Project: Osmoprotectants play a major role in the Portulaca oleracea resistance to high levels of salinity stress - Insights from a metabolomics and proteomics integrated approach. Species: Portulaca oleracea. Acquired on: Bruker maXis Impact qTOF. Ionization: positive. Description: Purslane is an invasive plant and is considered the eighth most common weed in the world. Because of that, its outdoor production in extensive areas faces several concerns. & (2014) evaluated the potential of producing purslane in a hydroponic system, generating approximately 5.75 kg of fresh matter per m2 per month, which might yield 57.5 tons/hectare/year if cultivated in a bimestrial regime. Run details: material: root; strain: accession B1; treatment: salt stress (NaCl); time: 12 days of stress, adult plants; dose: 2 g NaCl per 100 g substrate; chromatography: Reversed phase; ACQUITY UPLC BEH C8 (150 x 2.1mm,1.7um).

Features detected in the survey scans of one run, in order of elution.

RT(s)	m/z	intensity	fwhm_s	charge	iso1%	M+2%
560	778.6	1.1e3	26	-	-	-
560	847.6	8.5e2	13	-	-	-
560	984.2	8.4e2	3	-	-	-
560	781.1	8.2e2	11	-	-	-
560	780.6	9.6e2	3	-	-	-
560	816.9	9.2e2	25	-	-	-
561	362.9	1.8e3	9	-	-	-
561	430.9	9.4e2	10	-	-	-
561	642.8	8.3e2	4	-	-	-
561	371.3	2.6e3	6	-	-	-
561	339.3	1.2e3	17	-	-	-
561	425.4	1.1e3	10	-	-	-
561	778.2	1.1e3	25	-	-	-
561	926.2	1.1e3	4	-	-	-
562	307.2	2.1e3	3	-	-	-
562	438.4	1.0e3	2	-	-	-
562	316.9	9.6e2	6	-	-	-
562	839.1	1.0e3	21	-	-	-
562	719.9	9.6e2	27	-	-	-
562	983.7	8.9e2	6	-	-	-
562	495.8	8.5e2	4	-	-	-
563	896.6	9.8e2	4	-	-	-
563	751.5	8.9e2	13	-	-	-
565	300.2	8.7e2	3	-	-	-
565	523.9	8.5e2	9	-	-	-
566	353.3	9.8e2	56	-	-	-
566	758.6	8.8e2	7	-	-	-
566	327.2	1.8e3	5	-	-	-
566	681.5	1.1e3	11	-	-	-
566	914.0	8.2e2	4	-	-	-
567	442.5	2.0e3	4	-	-	-
567	425.4	1.6e3	5	-	-	-
567	654.3	9.2e2	3	-	-	-
567	315.2	9.1e2	7	-	-	-
567	781.1	8.6e2	7	-	-	-
567	489.8	1.2e3	20	-	-	-
567	550.6	8.9e2	9	-	-	-
568	797.6	1.1e3	12	-	-	-
568	397.3	9.4e2	10	-	-	-
568	810.1	9.6e2	14	-	-	-
568	777.9	8.9e2	12	-	-	-
568	983.7	8.6e2	7	-	-	-
568	662.1	8.5e2	4	-	-	-
569	301.1	1.5e3	26	-	-	-
569	670.6	1.2e3	16	-	-	-
569	354.3	1.0e3	17	-	-	-
569	458.2	8.4e2	9	-	-	-
569	762.6	8.4e2	3	-	-	-
569	896.6	8.8e2	17	-	-	-
570	442.5	2.1e3	2	-	-	-
570	327.2	1.4e3	4	-	-	-
571	452.4	8.2e2	5	-	-	-
571	867.6	9.9e2	16	-	-	-
571	623.0	9.2e2	6	-	-	-
572	307.2	2.3e3	7	-	-	-
572	923.0	9.9e2	22	-	-	-
572	425.4	1.8e3	5	-	-	-
572	443.5	1.4e3	14	-	-	-
572	313.2	9.2e2	9	-	-	-
573	426.4	8.4e2	8	-	-	-
573	327.2	1.5e3	4	-	-	-
573	701.2	8.9e2	11	-	-	-
574	294.9	2.7e3	3	-	-	-
574	425.4	1.8e3	8	-	-	-
574	301.1	1.6e3	14	-	-	-
575	461.4	1.1e3	26	-	-	-
575	664.5	1.0e3	9	-	-	-
575	722.5	9.7e2	5	-	-	-
575	307.2	2.5e3	6	-	-	-
575	360.3	1.1e3	16	-	-	-
575	431.2	8.7e2	16	-	-	-
575	430.9	8.4e2	5	-	-	-
576	365.4	2.3e3	15	-	-	-
576	797.6	8.2e2	13	-	-	-
577	463.4	1.5e3	14	-	-	-
577	327.2	1.4e3	4	-	-	-
578	285.0	1.3e3	2	-	-	-
578	362.9	1.2e3	7	-	-	-
578	739.5	1.0e3	11	-	-	-
578	838.6	9.7e2	19	-	-	-
578	473.8	9.6e2	37	-	-	-
578	832.2	8.9e2	5	-	-	-
579	315.2	8.6e2	10	-	-	-
580	700.5	8.4e2	10	-	-	-
580	451.5	2.2e3	21	-	-	-
580	491.8	1.2e3	61	1	52	-
580	867.6	1.1e3	9	-	-	-
581	362.9	1.8e3	8	-	-	-
581	681.5	1.2e3	19	-	-	-
581	758.9	1.1e3	51	-	-	-
581	491.5	1.3e3	29	-	-	-
582	954.7	1.0e3	18	-	-	-
582	495.8	8.4e2	6	-	-	-
582	868.1	8.5e2	10	-	-	-
583	323.1	2.7e3	3	-	-	-
583	388.2	1.1e3	7	-	-	-
583	1012.7	9.3e2	22	-	-	-
584	359.3	9.3e2	17	-	-	-
584	458.3	9.2e2	4	-	-	-
584	719.9	8.7e2	3	-	-	-
